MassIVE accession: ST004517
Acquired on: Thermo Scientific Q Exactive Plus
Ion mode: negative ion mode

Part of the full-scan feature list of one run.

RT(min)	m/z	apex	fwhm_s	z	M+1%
0.93	325.152	1.8e5	8	-	-
0.93	428.985	1.7e5	5	-	-
0.93	441.126	1.5e5	5	-	-
0.93	269.053	9.1e4	5	-	-
0.93	405.151	8.8e4	5	-	-
0.93	310.958	8.3e4	5	-	-
0.93	202.109	7.6e4	6	-	-
0.94	500.162	6.5e5	5	-	-
0.94	242.013	4.3e5	8	-	-
0.94	391.020	3.8e5	5	-	-
0.94	257.016	3.5e5	5	-	-
0.94	375.042	3.0e5	4	-	-
0.94	125.036	1.6e5	8	-	-
0.94	297.109	1.5e5	9	-	-
0.94	252.943	1.4e5	5	-	-
0.94	116.707	1.3e5	5	-	-
0.94	229.072	1.2e5	5	-	-
0.94	199.061	1.2e5	7	-	-
0.94	345.968	1.2e5	5	-	-
0.94	328.115	1.0e5	5	-	-
0.94	228.088	8.7e4	4	-	-
0.96	117.023	6.5e5	7	-	-
0.96	117.012	2.0e5	5	-	-
0.96	117.028	1.6e5	5	-	-
0.96	254.067	1.6e5	8	-	-
0.96	244.130	1.2e5	7	-	-
0.96	287.958	1.1e5	6	-	-
0.96	173.082	1.0e5	9	-	-
0.97	184.062	6.1e5	6	-	-
0.97	116.979	2.0e5	7	-	-
0.97	218.013	1.9e5	7	-	-
0.97	329.082	1.7e5	9	-	-
0.97	288.966	1.4e5	6	-	-
0.97	492.136	1.3e5	4	-	-
0.97	273.948	1.2e5	9	-	-
0.98	153.032	5.0e5	5	-	-
0.98	326.125	1.8e5	7	-	-
0.98	374.110	1.6e5	7	-	-
0.98	217.971	1.3e5	10	-	-
1.00	270.110	9.1e4	7	-	-
1.00	207.088	8.7e4	6	-	-
1.01	253.120	1.3e5	11	-	-
1.01	231.135	1.3e5	8	-	-
1.01	179.039	1.2e5	6	-	-
1.01	201.997	8.3e4	12	-	-
1.02	216.944	1.4e5	11	-	-
1.02	224.952	9.7e4	8	-	-
1.03	187.109	3.0e5	10	-	-
1.04	164.072	9.8e5	7	1	9
1.07	174.956	8.2e5	5	1	3
1.07	158.979	6.6e5	4	1	12
1.07	145.098	1.3e5	6	-	-
1.13	146.966	1.4e5	12	-	-
1.16	207.931	2.8e5	11	1	3
1.18	88.988	7.7e5	3	-	-
1.18	190.929	2.2e5	14	-	-
1.19	198.937	3.8e5	15	-	-
1.19	267.047	7.6e4	17	-	-
1.20	175.036	1.3e5	5	-	-
1.21	231.932	1.5e5	24	-	-
1.22	155.010	4.1e5	2	-	-
1.23	146.939	1.5e5	14	-	-
1.23	235.926	2.9e5	9	-	-
1.24	175.061	2.6e5	5	-	-
1.26	228.099	8.7e5	3	-	-
1.26	245.114	7.4e5	3	-	-
1.26	204.088	6.9e5	3	-	-
1.26	190.036	6.8e5	3	-	-
1.26	172.062	6.7e5	3	-	-
1.26	231.099	6.6e5	3	1	10
1.26	201.088	6.6e5	3	-	-
1.26	184.073	6.2e5	3	-	-
1.26	483.136	5.8e5	3	-	-
1.26	242.115	5.6e5	3	-	-
1.26	217.119	4.9e5	3	-	-
1.26	805.249	4.6e5	3	-	-
1.26	353.073	4.5e5	3	-	-
1.26	432.210	4.0e5	2	-	-
1.26	278.125	4.0e5	2	-	-
1.26	139.051	3.9e5	3	-	-
1.26	145.062	3.8e5	3	-	-
1.26	307.044	3.8e5	2	-	-
1.26	176.057	3.6e5	3	-	-
1.26	399.080	3.5e5	3	-	-
1.26	369.104	3.5e5	3	-	-
1.26	158.046	3.4e5	3	-	-
1.26	171.078	3.4e5	3	-	-
1.26	287.052	3.3e5	3	-	-
1.26	217.083	3.3e5	3	-	-
1.26	272.089	3.2e5	3	-	-
1.26	346.126	3.1e5	3	-	-
1.26	165.023	2.9e5	2	-	-
1.26	349.126	2.9e5	4	-	-
1.26	93.046	2.9e5	3	-	-
1.26	163.025	2.8e5	3	-	-
1.26	185.057	2.7e5	3	-	-
1.26	295.067	2.6e5	3	-	-
1.26	319.079	2.4e5	3	-	-
1.26	967.316	2.4e5	2	-	-
1.26	193.072	2.4e5	3	-	-
